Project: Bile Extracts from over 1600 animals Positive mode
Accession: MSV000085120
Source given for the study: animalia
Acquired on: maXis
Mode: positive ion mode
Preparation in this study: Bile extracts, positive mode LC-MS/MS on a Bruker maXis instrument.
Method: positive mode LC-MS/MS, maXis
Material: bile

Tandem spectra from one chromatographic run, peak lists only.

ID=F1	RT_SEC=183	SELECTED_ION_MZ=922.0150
# mass  int
922.012  1.000
374.106  0.057
308.216  0.056
506.264  0.056
538.306  0.051
477.274  0.050
789.999  0.049
306.131  0.048
279.136  0.047
375.125  0.047
136.076  0.046
547.248  0.046
187.102  0.045
374.143  0.045
866.344  0.045
430.200  0.044
573.216  0.044
683.263  0.044
804.865  0.044
338.124  0.041
$$$$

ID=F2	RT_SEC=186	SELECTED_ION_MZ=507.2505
# mass  int
338.247  1.000
340.259  0.753
507.258  0.427
339.252  0.162
384.244  0.125
341.248  0.098
322.248  0.092
320.238  0.092
382.232  0.091
491.258  0.076
381.259  0.071
339.200  0.064
129.096  0.062
330.201  0.062
187.104  0.055
227.105  0.051
120.078  0.049
209.136  0.047
190.098  0.046
489.222  0.045
115.082  0.042
129.067  0.041
$$$$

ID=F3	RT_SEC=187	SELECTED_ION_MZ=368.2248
# mass  int
110.070  1.000
269.159  0.508
237.133  0.306
166.055  0.242
164.117  0.220
178.135  0.206
209.140  0.182
220.111  0.152
223.155  0.150
251.159  0.116
156.074  0.114
319.090  0.106
251.135  0.099
209.100  0.097
366.156  0.085
138.063  0.078
212.099  0.076
137.070  0.074
176.093  0.070
200.097  0.070
211.115  0.066
173.129  0.065
$$$$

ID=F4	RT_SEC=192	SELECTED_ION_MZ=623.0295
# mass  int
540.006  1.000
623.033  0.883
477.989  0.404
558.015  0.312
393.967  0.218
455.985  0.216
475.990  0.190
415.972  0.178
413.976  0.173
541.003  0.122
331.951  0.119
289.940  0.087
457.983  0.079
351.961  0.069
478.986  0.069
395.966  0.067
125.989  0.049
391.975  0.047
559.024  0.043
269.935  0.041
311.944  0.039
291.940  0.037
$$$$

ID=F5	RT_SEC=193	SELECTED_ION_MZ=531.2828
# mass  int
187.106  1.000
185.161  0.594
213.159  0.405
129.101  0.344
146.057  0.333
255.165  0.311
237.091  0.289
188.108  0.240
157.095  0.222
185.090  0.199
284.122  0.171
274.133  0.154
216.096  0.148
141.102  0.139
186.166  0.133
201.124  0.132
173.129  0.127
158.061  0.121
315.171  0.117
169.100  0.117
226.116  0.112
195.146  0.106
$$$$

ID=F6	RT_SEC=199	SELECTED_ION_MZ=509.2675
# mass  int
340.260  1.000
509.261  0.555
341.261  0.266
384.248  0.191
129.098  0.132
338.247  0.122
491.263  0.101
322.253  0.086
342.264  0.081
169.090  0.074
257.143  0.064
120.077  0.062
114.061  0.054
166.085  0.053
216.112  0.052
385.240  0.052
136.071  0.050
217.124  0.050
228.119  0.050
185.095  0.050
187.143  0.050
110.069  0.049
$$$$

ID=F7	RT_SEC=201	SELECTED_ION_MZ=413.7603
# mass  int
215.137  1.000
129.101  0.313
398.286  0.250
253.159  0.169
110.071  0.149
197.161  0.133
116.066  0.124
175.119  0.124
211.149  0.123
136.071  0.119
413.760  0.118
185.085  0.114
216.139  0.113
234.125  0.113
280.139  0.112
196.055  0.104
173.122  0.104
299.221  0.104
158.089  0.103
199.113  0.101
157.100  0.097
371.212  0.096
$$$$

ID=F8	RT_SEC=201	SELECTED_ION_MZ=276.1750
# mass  int
253.167  1.000
270.191  0.460
211.151  0.197
112.084  0.190
197.160  0.144
169.083  0.113
255.179  0.111
254.172  0.110
116.075  0.109
157.108  0.109
115.086  0.094
197.133  0.094
185.081  0.086
224.181  0.086
185.103  0.079
223.154  0.079
271.199  0.079
129.105  0.077
229.155  0.076
196.044  0.073
192.143  0.071
225.176  0.071
$$$$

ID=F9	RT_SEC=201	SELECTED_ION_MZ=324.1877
# mass  int
164.069  1.000
136.074  0.240
120.081  0.111
126.094  0.104
129.098  0.102
182.071  0.095
164.041  0.085
209.070  0.082
271.145  0.078
292.157  0.069
232.131  0.068
289.185  0.066
211.148  0.064
163.964  0.059
241.128  0.057
257.138  0.057
308.138  0.057
322.166  0.054
227.139  0.051
165.042  0.049
201.016  0.049
201.121  0.049
$$$$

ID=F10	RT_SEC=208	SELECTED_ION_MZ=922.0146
# mass  int
922.010  1.000
576.243  0.101
427.229  0.066
333.141  0.064
790.006  0.063
344.166  0.057
263.106  0.054
351.224  0.053
527.243  0.052
566.198  0.052
630.121  0.052
567.234  0.051
567.201  0.050
115.087  0.050
683.215  0.049
215.062  0.048
500.245  0.047
658.236  0.047
105.056  0.047
270.076  0.045
443.203  0.045
229.149  0.044
$$$$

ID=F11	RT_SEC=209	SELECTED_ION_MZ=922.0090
# mass  int
922.007  1.000
789.999  0.145
564.224  0.066
104.100  0.065
550.264  0.063
778.347  0.059
101.069  0.055
516.237  0.055
214.168  0.052
654.292  0.052
834.532  0.052
919.401  0.051
412.174  0.050
554.255  0.048
559.283  0.048
561.217  0.048
364.223  0.047
475.127  0.046
528.180  0.046
$$$$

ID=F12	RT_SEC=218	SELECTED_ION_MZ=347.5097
# mass  int
120.079  1.000
110.068  0.531
235.119  0.364
303.142  0.326
187.113  0.220
136.073  0.185
295.203  0.172
213.118  0.151
166.057  0.151
230.149  0.136
207.121  0.126
119.048  0.122
285.127  0.117
151.083  0.114
129.100  0.113
304.152  0.111
167.114  0.103
103.050  0.102
183.113  0.099
147.113  0.093
156.076  0.093
171.114  0.091
$$$$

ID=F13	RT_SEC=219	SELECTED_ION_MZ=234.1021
# mass  int
138.065  1.000
123.022  0.586
234.102  0.222
216.092  0.204
214.098  0.199
136.049  0.099
139.064  0.087
110.066  0.064
217.093  0.050
199.072  0.048
186.079  0.040
154.066  0.039
215.102  0.039
218.066  0.039
124.026  0.035
163.072  0.031
155.072  0.030
95.081  0.029
155.057  0.028
196.080  0.027
134.030  0.026
105.073  0.023
$$$$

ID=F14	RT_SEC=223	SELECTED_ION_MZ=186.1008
# mass  int
186.101  1.000
171.077  0.560
170.070  0.292
130.064  0.179
184.084  0.114
159.090  0.104
144.065  0.090
103.053  0.060
172.076  0.050
118.063  0.048
155.060  0.045
143.059  0.034
129.055  0.032
128.048  0.030
157.073  0.029
117.057  0.024
146.055  0.020
160.091  0.019
145.065  0.016
171.029  0.015
104.052  0.009
132.079  0.009
$$$$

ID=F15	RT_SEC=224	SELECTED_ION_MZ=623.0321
# mass  int
540.007  1.000
623.031  0.884
477.989  0.393
558.014  0.273
393.968  0.262
455.986  0.173
475.993  0.161
413.972  0.152
541.011  0.123
415.969  0.120
331.951  0.110
351.958  0.071
289.946  0.066
353.956  0.065
457.980  0.060
478.981  0.050
329.954  0.048
290.929  0.048
287.952  0.043
395.968  0.043
291.936  0.042
292.921  0.040
$$$$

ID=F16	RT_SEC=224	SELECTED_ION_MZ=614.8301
# mass  int
245.074  1.000
217.079  0.403
184.075  0.184
246.081  0.173
181.061  0.144
458.310  0.129
458.282  0.110
344.126  0.101
571.390  0.095
315.130  0.095
401.169  0.081
187.071  0.069
157.092  0.068
136.075  0.062
300.134  0.060
401.271  0.060
120.081  0.060
218.090  0.059
572.393  0.058
199.072  0.056
199.050  0.056
175.049  0.053
$$$$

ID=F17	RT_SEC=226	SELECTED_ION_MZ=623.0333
# mass  int
540.005  1.000
623.031  0.924
477.989  0.430
558.015  0.336
475.994  0.245
393.971  0.237
455.985  0.201
413.978  0.149
415.972  0.129
289.947  0.114
331.953  0.110
541.009  0.107
457.982  0.092
351.956  0.081
333.948  0.061
373.969  0.057
291.941  0.055
329.953  0.052
353.955  0.052
290.925  0.051
395.969  0.049
269.931  0.048
$$$$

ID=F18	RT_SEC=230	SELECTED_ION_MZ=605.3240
# mass  int
213.157  1.000
185.163  0.838
136.072  0.485
551.298  0.262
184.075  0.211
256.141  0.162
214.160  0.157
418.217  0.154
284.143  0.147
552.291  0.138
233.124  0.122
385.189  0.122
322.188  0.118
101.068  0.103
129.102  0.102
120.074  0.100
586.244  0.100
229.134  0.088
235.120  0.087
104.104  0.085
499.256  0.081
331.201  0.080
$$$$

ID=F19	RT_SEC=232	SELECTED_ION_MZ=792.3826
# mass  int
400.194  1.000
792.378  0.765
303.143  0.601
120.079  0.561
235.117  0.422
401.202  0.349
110.066  0.268
207.122  0.265
547.267  0.209
230.147  0.195
494.261  0.170
512.266  0.152
627.277  0.144
530.271  0.137
282.143  0.134
171.107  0.133
428.246  0.115
166.060  0.108
476.241  0.100
710.354  0.096
304.151  0.095
300.133  0.094
$$$$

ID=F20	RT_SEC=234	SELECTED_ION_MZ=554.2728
# mass  int
148.001  1.000
184.070  0.805
536.236  0.715
518.228  0.511
429.261  0.485
411.242  0.424
393.245  0.323
537.235  0.261
500.226  0.252
104.100  0.194
427.254  0.180
534.244  0.163
391.225  0.155
519.260  0.154
184.024  0.150
552.224  0.143
519.228  0.140
517.234  0.121
412.252  0.111
482.225  0.110
535.261  0.107
120.080  0.106
$$$$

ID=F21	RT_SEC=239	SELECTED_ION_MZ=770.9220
# mass  int
496.271  1.000
478.261  0.536
514.281  0.490
497.275  0.290
460.251  0.233
335.236  0.226
462.263  0.162
515.286  0.160
480.274  0.153
479.264  0.147
498.277  0.121
461.249  0.089
353.243  0.087
371.259  0.053
496.160  0.052
354.252  0.047
336.241  0.046
481.264  0.040
463.272  0.039
337.249  0.037
516.279  0.036
378.175  0.031
$$$$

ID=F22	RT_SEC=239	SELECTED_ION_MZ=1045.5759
# mass  int
496.270  1.000
478.260  0.925
514.283  0.894
536.263  0.516
460.252  0.388
532.296  0.359
515.283  0.312
479.263  0.227
497.267  0.226
255.207  0.214
462.262  0.189
253.194  0.127
537.265  0.122
480.272  0.120
533.296  0.117
271.207  0.094
461.234  0.092
516.291  0.092
530.275  0.086
538.278  0.086
335.239  0.085
498.285  0.084
$$$$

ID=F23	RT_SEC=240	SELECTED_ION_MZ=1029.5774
# mass  int
462.264  1.000
480.275  0.691
478.261  0.532
498.286  0.504
496.270  0.448
514.281  0.427
463.269  0.304
516.295  0.281
460.251  0.219
481.277  0.214
479.265  0.155
497.275  0.141
515.284  0.126
499.290  0.120
337.250  0.107
494.258  0.101
335.238  0.085
512.266  0.079
461.253  0.076
464.264  0.065
517.292  0.054
1029.589  0.044
$$$$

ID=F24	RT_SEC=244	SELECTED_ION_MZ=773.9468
# mass  int
462.265  1.000
480.276  0.422
463.269  0.298
498.287  0.273
337.250  0.150
481.280  0.123
516.298  0.107
464.267  0.089
499.289  0.087
338.254  0.039
482.276  0.037
517.302  0.029
500.287  0.027
319.241  0.026
465.268  0.017
126.020  0.014
227.141  0.013
208.064  0.012
$$$$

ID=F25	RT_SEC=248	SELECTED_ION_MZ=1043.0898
# mass  int
538.280  1.000
498.287  0.835
462.266  0.773
480.277  0.727
1031.598  0.625
516.299  0.536
1032.600  0.394
539.283  0.281
499.290  0.233
463.269  0.218
481.282  0.211
1033.605  0.201
517.305  0.186
500.293  0.092
540.279  0.088
464.267  0.073
1034.593  0.073
482.281  0.071
533.332  0.071
520.272  0.062
518.300  0.059
1013.593  0.056
$$$$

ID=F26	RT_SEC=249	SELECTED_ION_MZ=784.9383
# mass  int
538.281  1.000
462.266  0.906
480.277  0.326
539.286  0.304
463.270  0.266
520.273  0.209
498.287  0.179
337.253  0.148
502.263  0.128
481.279  0.120
540.280  0.109
516.297  0.090
413.263  0.082
464.263  0.082
521.276  0.076
499.289  0.062
395.254  0.058
338.254  0.045
482.276  0.038
484.256  0.036
500.285  0.033
414.271  0.032
$$$$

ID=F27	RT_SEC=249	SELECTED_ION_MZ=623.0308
# mass  int
540.006  1.000
623.032  0.983
477.989  0.432
558.018  0.363
393.969  0.264
475.991  0.224
455.986  0.215
413.976  0.160
331.952  0.144
415.972  0.135
541.008  0.114
351.960  0.111
289.941  0.077
373.963  0.060
287.946  0.056
457.981  0.056
291.938  0.055
478.988  0.055
125.990  0.050
329.953  0.047
353.955  0.047
395.965  0.046
$$$$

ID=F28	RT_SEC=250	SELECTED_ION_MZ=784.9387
# mass  int
538.279  1.000
462.264  0.913
480.276  0.325
539.283  0.312
463.269  0.260
520.272  0.212
498.288  0.179
337.251  0.169
481.282  0.113
413.265  0.093
502.259  0.090
540.283  0.086
464.266  0.085
521.279  0.076
516.301  0.070
499.295  0.060
338.258  0.050
484.256  0.044
482.273  0.040
395.256  0.037
319.241  0.036
503.258  0.031
$$$$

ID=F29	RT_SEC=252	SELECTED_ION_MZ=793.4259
# mass  int
462.266  1.000
538.279  0.423
480.275  0.392
463.271  0.357
498.285  0.175
337.251  0.162
462.201  0.141
539.275  0.134
481.279  0.132
500.217  0.125
560.268  0.092
464.258  0.087
516.299  0.086
499.294  0.081
520.261  0.079
498.239  0.068
338.255  0.061
554.247  0.058
413.256  0.047
518.217  0.046
482.275  0.041
502.258  0.040
$$$$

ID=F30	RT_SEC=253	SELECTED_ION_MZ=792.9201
# mass  int
462.266  1.000
538.282  0.428
463.270  0.372
480.278  0.361
498.289  0.267
337.251  0.223
539.284  0.115
481.275  0.099
500.212  0.092
516.292  0.079
520.273  0.074
499.288  0.070
464.264  0.069
482.272  0.059
554.240  0.053
560.261  0.046
413.260  0.043
540.286  0.038
518.218  0.036
517.296  0.034
227.143  0.033
501.227  0.032
$$$$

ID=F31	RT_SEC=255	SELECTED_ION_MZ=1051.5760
# mass  int
538.280  1.000
498.289  0.566
462.267  0.512
480.277  0.505
516.299  0.350
539.284  0.322
1031.603  0.272
463.271  0.184
481.278  0.179
517.304  0.169
499.290  0.166
1032.592  0.143
533.322  0.101
1033.613  0.095
1033.543  0.083
520.275  0.075
464.271  0.074
540.276  0.065
518.308  0.063
500.296  0.056
1034.524  0.051
337.256  0.048
$$$$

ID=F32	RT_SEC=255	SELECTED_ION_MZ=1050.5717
# mass  int
538.279  1.000
462.266  0.594
516.298  0.551
480.275  0.545
498.289  0.542
1031.602  0.392
539.282  0.260
1032.598  0.225
499.290  0.217
463.271  0.198
481.280  0.183
517.298  0.151
533.325  0.118
1033.597  0.117
500.291  0.081
464.269  0.069
520.271  0.068
337.257  0.051
540.295  0.049
482.274  0.049
1033.495  0.043
560.263  0.042
$$$$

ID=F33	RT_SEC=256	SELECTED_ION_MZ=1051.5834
# mass  int
538.279  1.000
498.286  0.525
462.266  0.450
480.277  0.387
516.299  0.380
539.283  0.306
1031.599  0.247
1032.603  0.195
499.289  0.180
463.270  0.157
481.283  0.132
517.300  0.126
533.325  0.081
520.271  0.080
540.268  0.078
1033.609  0.077
500.291  0.057
482.282  0.055
464.268  0.054
337.250  0.045
534.327  0.040
518.295  0.038
$$$$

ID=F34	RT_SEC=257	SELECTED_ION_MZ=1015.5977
# mass  int
462.267  1.000
480.279  0.397
464.278  0.327
463.269  0.314
498.286  0.186
337.250  0.162
481.271  0.089
465.280  0.085
516.299  0.077
482.289  0.063
499.291  0.047
338.248  0.039
352.161  0.027
466.288  0.027
499.252  0.022
319.244  0.021
500.292  0.021
227.142  0.020
464.167  0.020
339.262  0.019
213.162  0.017
483.301  0.015
$$$$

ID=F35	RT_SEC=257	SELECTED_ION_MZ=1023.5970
# mass  int
480.276  1.000
498.288  0.980
462.269  0.888
516.300  0.553
499.289  0.260
481.278  0.244
517.304  0.230
464.273  0.229
463.272  0.216
482.285  0.202
1013.585  0.137
500.277  0.114
337.253  0.097
1014.585  0.090
517.250  0.068
1015.595  0.063
516.218  0.060
465.285  0.049
518.300  0.049
520.268  0.046
622.030  0.043
483.285  0.042
$$$$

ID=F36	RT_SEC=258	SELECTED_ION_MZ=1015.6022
# mass  int
462.265  1.000
480.278  0.410
463.269  0.382
464.278  0.362
498.285  0.193
337.251  0.159
481.279  0.114
482.279  0.095
465.272  0.086
499.282  0.078
516.296  0.065
338.260  0.042
466.279  0.041
517.295  0.028
319.242  0.028
337.178  0.022
339.271  0.021
126.024  0.019
302.142  0.016
500.291  0.015
483.293  0.015
560.270  0.014
$$$$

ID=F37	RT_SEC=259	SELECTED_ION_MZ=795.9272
# mass  int
462.265  1.000
538.275  0.781
480.274  0.403
463.270  0.314
337.252  0.295
498.289  0.274
520.267  0.250
560.258  0.190
540.290  0.141
539.283  0.138
500.219  0.113
516.304  0.104
554.245  0.102
502.247  0.100
500.197  0.091
481.278  0.085
395.250  0.084
319.233  0.082
464.273  0.076
413.259  0.061
538.108  0.055
482.292  0.053
$$$$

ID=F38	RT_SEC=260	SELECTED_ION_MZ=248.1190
# mass  int
123.022  1.000
248.120  0.424
246.241  0.250
232.089  0.179
213.084  0.091
124.027  0.058
228.097  0.057
185.070  0.054
228.232  0.048
109.043  0.047
214.097  0.047
102.086  0.045
212.146  0.040
122.996  0.038
95.084  0.037
233.103  0.037
147.008  0.035
216.075  0.035
136.036  0.035
212.087  0.033
$$$$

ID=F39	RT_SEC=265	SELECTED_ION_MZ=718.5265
# mass  int
315.231  1.000
297.219  0.981
333.242  0.647
316.231  0.268
298.222  0.187
334.247  0.182
215.142  0.173
313.212  0.129
279.212  0.123
295.201  0.105
368.283  0.104
351.250  0.088
189.130  0.082
223.149  0.069
315.163  0.058
187.114  0.055
373.234  0.048
253.188  0.047
371.218  0.045
317.231  0.042
314.222  0.039
216.139  0.036
$$$$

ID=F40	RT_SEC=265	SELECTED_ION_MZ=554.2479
# mass  int
184.072  1.000
554.244  0.603
536.228  0.160
148.004  0.106
104.105  0.080
502.253  0.061
484.250  0.051
185.075  0.048
395.253  0.045
413.259  0.042
124.992  0.035
520.260  0.029
552.323  0.029
534.313  0.029
244.064  0.028
537.233  0.028
538.268  0.028
538.232  0.028
536.159  0.023
414.265  0.022
503.243  0.021
245.066  0.020
$$$$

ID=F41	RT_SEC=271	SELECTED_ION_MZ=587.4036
# mass  int
294.204  1.000
191.141  0.295
208.168  0.240
295.207  0.196
121.063  0.195
149.095  0.101
276.195  0.100
135.078  0.078
192.145  0.042
209.172  0.035
277.198  0.023
122.066  0.019
296.212  0.019
184.071  0.014
179.140  0.012
150.099  0.011
104.069  0.011
$$$$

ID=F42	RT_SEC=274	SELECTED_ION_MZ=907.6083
# mass  int
354.276  1.000
372.287  0.674
464.280  0.608
408.308  0.369
355.279  0.275
337.251  0.226
390.298  0.191
465.284  0.172
373.291  0.167
482.291  0.109
409.312  0.092
338.255  0.059
500.301  0.054
466.280  0.051
391.301  0.048
319.241  0.042
356.285  0.034
483.294  0.029
907.611  0.027
374.294  0.026
339.264  0.020
227.143  0.015
$$$$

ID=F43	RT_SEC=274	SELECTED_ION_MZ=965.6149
# mass  int
412.283  1.000
464.282  0.608
430.292  0.599
448.305  0.252
413.286  0.247
337.251  0.229
522.285  0.215
466.314  0.175
431.297  0.167
465.286  0.164
354.282  0.097
482.293  0.093
521.294  0.086
523.290  0.072
319.240  0.069
372.287  0.067
557.326  0.065
486.262  0.059
467.319  0.058
504.270  0.054
449.311  0.052
539.317  0.051
$$$$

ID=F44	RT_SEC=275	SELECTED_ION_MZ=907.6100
# mass  int
464.281  1.000
354.277  0.553
372.287  0.344
465.285  0.307
408.308  0.192
482.292  0.161
355.282  0.142
500.302  0.140
337.252  0.115
373.291  0.103
390.298  0.099
466.281  0.069
409.312  0.056
483.294  0.045
339.264  0.043
501.305  0.040
391.304  0.035
338.253  0.031
319.238  0.030
354.183  0.021
907.610  0.021
464.159  0.019
$$$$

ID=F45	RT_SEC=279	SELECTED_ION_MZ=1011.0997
# mass  int
522.285  1.000
464.281  0.934
500.303  0.852
482.292  0.498
465.285  0.288
501.305  0.272
523.291  0.250
999.609  0.173
483.294  0.155
524.290  0.105
466.282  0.103
1000.614  0.094
502.307  0.086
504.279  0.074
480.277  0.071
462.261  0.050
484.292  0.048
498.286  0.047
1001.605  0.042
505.282  0.030
397.271  0.027
503.306  0.026
$$$$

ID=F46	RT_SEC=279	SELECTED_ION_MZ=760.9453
# mass  int
464.279  1.000
522.284  0.926
523.288  0.313
504.278  0.305
465.282  0.300
482.292  0.204
500.302  0.150
466.280  0.104
397.271  0.099
505.282  0.093
486.262  0.081
524.293  0.080
339.270  0.051
483.293  0.050
501.304  0.044
487.269  0.038
462.266  0.025
321.254  0.023
467.291  0.023
506.284  0.021
502.310  0.020
465.195  0.020
$$$$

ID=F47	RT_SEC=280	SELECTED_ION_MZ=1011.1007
# mass  int
464.282  1.000
522.284  1.000
500.303  0.906
482.293  0.493
465.282  0.317
523.286  0.292
501.305  0.280
999.604  0.157
483.294  0.157
524.287  0.117
1000.619  0.091
466.280  0.086
504.276  0.079
502.308  0.076
462.266  0.069
484.296  0.055
498.291  0.054
480.281  0.054
1001.610  0.039
397.273  0.030
1002.600  0.025
505.284  0.023
$$$$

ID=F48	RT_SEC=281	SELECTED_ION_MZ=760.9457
# mass  int
464.282  1.000
522.286  0.824
465.285  0.301
504.275  0.275
523.288  0.239
482.290  0.159
500.302  0.147
505.283  0.093
466.282  0.086
486.265  0.086
397.271  0.085
524.289  0.080
339.268  0.057
483.299  0.051
501.307  0.038
398.275  0.028
522.146  0.026
126.020  0.025
502.310  0.019
506.252  0.018
484.291  0.018
148.001  0.018
$$$$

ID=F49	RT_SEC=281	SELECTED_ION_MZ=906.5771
# mass  int
464.282  1.000
465.286  0.301
482.294  0.173
354.275  0.130
372.285  0.103
500.309  0.097
466.282  0.090
483.295  0.057
408.308  0.052
501.313  0.052
355.277  0.044
337.256  0.036
339.260  0.030
464.156  0.026
390.302  0.025
484.281  0.024
373.293  0.022
340.266  0.021
126.021  0.020
302.144  0.017
354.166  0.017
483.248  0.016
$$$$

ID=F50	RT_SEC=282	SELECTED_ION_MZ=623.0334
# mass  int
540.006  1.000
623.032  0.906
477.989  0.343
558.017  0.315
393.969  0.244
475.992  0.221
455.986  0.191
415.972  0.163
541.008  0.133
413.976  0.128
331.954  0.124
351.960  0.091
289.944  0.073
457.983  0.064
353.955  0.058
478.983  0.056
287.947  0.051
559.019  0.046
333.951  0.044
291.938  0.044
125.990  0.041
269.938  0.041
$$$$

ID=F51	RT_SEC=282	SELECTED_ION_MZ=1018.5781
# mass  int
522.284  1.000
464.281  0.601
500.303  0.521
482.293  0.267
523.291  0.208
465.285  0.176
501.306  0.167
462.262  0.120
498.288  0.093
480.277  0.091
504.274  0.086
483.290  0.075
466.282  0.060
516.297  0.059
999.601  0.057
524.290  0.046
502.302  0.042
544.268  0.041
481.281  0.037
1000.605  0.034
499.287  0.031
1015.606  0.030
$$$$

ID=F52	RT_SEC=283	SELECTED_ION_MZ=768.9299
# mass  int
464.281  1.000
522.283  0.333
465.287  0.305
482.289  0.139
544.260  0.127
504.276  0.117
523.283  0.098
466.282  0.081
500.302  0.077
339.268  0.059
483.300  0.048
397.271  0.045
538.271  0.043
502.226  0.038
486.257  0.037
505.273  0.034
501.310  0.033
464.170  0.032
462.266  0.030
545.252  0.029
340.276  0.027
126.020  0.022
$$$$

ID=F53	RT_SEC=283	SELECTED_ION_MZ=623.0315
# mass  int
540.006  1.000
623.032  0.903
477.987  0.397
558.016  0.328
393.971  0.263
475.994  0.244
455.985  0.189
413.975  0.151
415.971  0.144
331.955  0.134
541.006  0.118
351.959  0.104
289.943  0.078
457.984  0.062
353.953  0.059
329.958  0.059
478.986  0.059
333.950  0.052
395.969  0.048
291.939  0.048
373.963  0.045
559.024  0.044
$$$$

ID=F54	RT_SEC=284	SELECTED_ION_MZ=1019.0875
# mass  int
522.285  1.000
464.281  0.423
500.302  0.337
523.289  0.240
482.290  0.186
465.286  0.135
501.307  0.124
462.268  0.083
504.274  0.083
483.293  0.065
480.278  0.065
498.288  0.063
524.288  0.057
999.615  0.048
544.264  0.044
502.303  0.038
466.284  0.036
499.296  0.032
463.265  0.030
1000.612  0.030
516.292  0.026
481.274  0.024
$$$$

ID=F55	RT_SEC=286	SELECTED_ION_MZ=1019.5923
# mass  int
522.284  1.000
464.280  0.374
500.304  0.350
523.288  0.267
482.293  0.195
465.285  0.108
501.309  0.107
462.267  0.080
504.275  0.077
483.296  0.069
524.287  0.062
498.287  0.055
502.304  0.053
480.276  0.048
544.262  0.045
999.604  0.044
466.281  0.042
516.301  0.036
1000.611  0.028
484.292  0.024
397.267  0.023
499.286  0.023
$$$$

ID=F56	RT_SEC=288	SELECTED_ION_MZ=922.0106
# mass  int
922.007  1.000
464.281  0.474
465.286  0.091
339.268  0.083
482.287  0.071
184.071  0.063
464.209  0.059
789.993  0.053
522.268  0.052
104.103  0.051
337.269  0.050
538.248  0.046
467.299  0.046
544.268  0.041
318.167  0.041
839.429  0.040
397.135  0.040
215.144  0.039
482.180  0.039
229.153  0.038
518.344  0.038
748.418  0.038
$$$$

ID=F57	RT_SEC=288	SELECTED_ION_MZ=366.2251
# mass  int
121.062  1.000
276.193  0.660
135.079  0.300
149.094  0.204
277.196  0.090
122.067  0.055
121.023  0.038
105.067  0.034
184.066  0.033
191.140  0.031
132.076  0.025
276.128  0.021
205.151  0.020
119.057  0.020
149.062  0.020
278.194  0.019
120.051  0.017
304.084  0.017
111.046  0.016
183.121  0.016
129.067  0.016
146.086  0.016
$$$$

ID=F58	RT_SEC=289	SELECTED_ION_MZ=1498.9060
# mass  int
500.305  1.000
999.599  0.686
482.294  0.420
1000.609  0.363
501.308  0.283
1001.614  0.271
464.280  0.241
465.287  0.160
1002.603  0.111
502.292  0.099
999.460  0.097
483.298  0.084
464.234  0.080
1001.550  0.070
501.262  0.068
999.380  0.062
1002.544  0.057
1021.589  0.055
483.248  0.046
500.172  0.044
501.192  0.042
999.313  0.040
$$$$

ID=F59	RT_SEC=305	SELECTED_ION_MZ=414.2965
# mass  int
414.298  1.000
339.261  0.263
321.256  0.228
211.150  0.194
187.148  0.180
201.159  0.173
213.164  0.169
159.118  0.165
133.095  0.161
161.130  0.150
215.175  0.142
149.131  0.141
145.098  0.139
229.152  0.137
225.159  0.126
175.148  0.121
135.112  0.118
185.128  0.115
229.186  0.114
157.095  0.104
147.112  0.102
184.073  0.098
$$$$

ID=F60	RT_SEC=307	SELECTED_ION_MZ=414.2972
# mass  int
414.295  1.000
321.250  0.636
339.263  0.579
215.179  0.575
135.115  0.509
211.148  0.449
147.114  0.448
161.131  0.403
201.159  0.402
229.155  0.390
133.098  0.368
225.162  0.368
203.142  0.362
184.070  0.357
187.143  0.355
109.097  0.340
199.146  0.336
177.127  0.328
158.077  0.304
297.257  0.290
159.114  0.287
239.181  0.285
$$$$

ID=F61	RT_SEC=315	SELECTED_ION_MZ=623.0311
# mass  int
540.008  1.000
623.031  0.871
477.987  0.336
558.021  0.325
475.995  0.199
393.967  0.182
415.977  0.163
455.987  0.159
413.976  0.135
541.013  0.120
351.957  0.088
184.071  0.087
289.945  0.078
331.946  0.071
353.957  0.061
373.960  0.051
291.945  0.047
269.938  0.043
312.289  0.043
168.002  0.041
287.947  0.040
125.990  0.040
$$$$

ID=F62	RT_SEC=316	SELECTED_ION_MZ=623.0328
# mass  int
540.005  1.000
623.034  0.913
477.984  0.394
558.020  0.280
455.987  0.232
475.988  0.225
393.966  0.222
413.977  0.150
415.969  0.144
331.951  0.134
541.012  0.123
184.069  0.092
457.980  0.070
351.960  0.064
478.995  0.064
289.945  0.063
395.963  0.060
353.956  0.056
539.877  0.056
352.942  0.051
311.946  0.046
415.928  0.045
$$$$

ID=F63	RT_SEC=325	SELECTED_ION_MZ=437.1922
# mass  int
437.193  1.000
184.074  0.246
140.065  0.129
349.290  0.038
303.102  0.036
140.138  0.033
282.284  0.031
108.086  0.028
403.342  0.028
251.061  0.027
435.268  0.027
166.077  0.027
110.058  0.026
132.085  0.026
294.143  0.026
334.161  0.026
235.040  0.026
188.146  0.025
322.283  0.025
133.100  0.025
202.098  0.024
$$$$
